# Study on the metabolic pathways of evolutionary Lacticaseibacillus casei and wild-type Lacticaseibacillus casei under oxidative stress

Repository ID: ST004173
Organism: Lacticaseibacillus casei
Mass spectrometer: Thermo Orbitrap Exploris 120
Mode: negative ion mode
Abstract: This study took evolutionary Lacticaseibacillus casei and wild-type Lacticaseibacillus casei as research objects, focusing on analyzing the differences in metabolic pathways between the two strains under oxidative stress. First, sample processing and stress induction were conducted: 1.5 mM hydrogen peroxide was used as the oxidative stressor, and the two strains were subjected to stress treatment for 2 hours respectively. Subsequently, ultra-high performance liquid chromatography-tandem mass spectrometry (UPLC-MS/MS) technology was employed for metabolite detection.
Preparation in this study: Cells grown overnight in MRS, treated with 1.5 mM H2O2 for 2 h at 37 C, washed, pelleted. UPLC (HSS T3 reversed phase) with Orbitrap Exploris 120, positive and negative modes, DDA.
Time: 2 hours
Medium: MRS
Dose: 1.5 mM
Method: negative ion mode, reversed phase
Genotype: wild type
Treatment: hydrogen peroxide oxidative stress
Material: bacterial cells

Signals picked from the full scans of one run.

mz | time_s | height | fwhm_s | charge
96.9601 | 1 | 8.3e5 | 18 | -
121.0295 | 2 | 5.3e5 | 6 | -
75.0087 | 2 | 3.1e6 | 2 | -
102.9488 | 3 | 9.7e5 | 16 | -
146.9386 | 3 | 3.4e6 | 3 | -
75.0087 | 5 | 3.1e6 | 6 | -
88.0040 | 5 | 6.0e5 | 4 | -
116.9285 | 5 | 4.1e5 | 5 | -
99.0087 | 6 | 4.5e5 | 5 | -
100.0040 | 7 | 4.7e5 | 12 | -
121.0295 | 7 | 5.5e5 | 18 | -
115.0400 | 7 | 5.3e5 | 5 | -
146.9386 | 9 | 3.2e6 | 13 | -
115.0400 | 10 | 5.1e5 | 1 | -
112.9992 | 10 | 4.9e5 | 1 | -
75.0087 | 12 | 3.1e6 | 5 | -
112.9992 | 12 | 4.4e5 | 2 | -
122.0247 | 12 | 4.4e5 | 3 | -
91.0036 | 13 | 1.2e6 | 24 | -
115.0400 | 13 | 5.7e5 | 2 | -
112.9992 | 14 | 4.4e5 | 1 | -
115.0400 | 14 | 5.3e5 | 1 | -
112.9992 | 15 | 4.7e5 | 3 | -
99.0087 | 15 | 4.3e5 | 8 | -
117.0193 | 16 | 7.3e5 | 7 | -
122.0247 | 16 | 4.4e5 | 3 | -
75.0087 | 16 | 3.1e6 | 5 | -
72.9931 | 17 | 6.8e5 | 2 | -
122.0248 | 17 | 4.1e5 | 7 | -
96.9696 | 18 | 7.1e5 | 9 | -
117.0193 | 18 | 7.3e5 | 17 | -
102.9488 | 19 | 9.0e5 | 12 | -
112.9993 | 19 | 4.4e5 | 2 | -
146.9386 | 20 | 3.1e6 | 3 | -
96.9601 | 20 | 7.9e5 | 3 | -
72.9931 | 20 | 7.3e5 | 9 | -
113.0244 | 20 | 5.8e5 | 5 | -
75.0087 | 20 | 3.1e6 | 3 | -
100.0040 | 20 | 4.5e5 | 5 | -
115.0401 | 24 | 4.2e5 | 4 | -
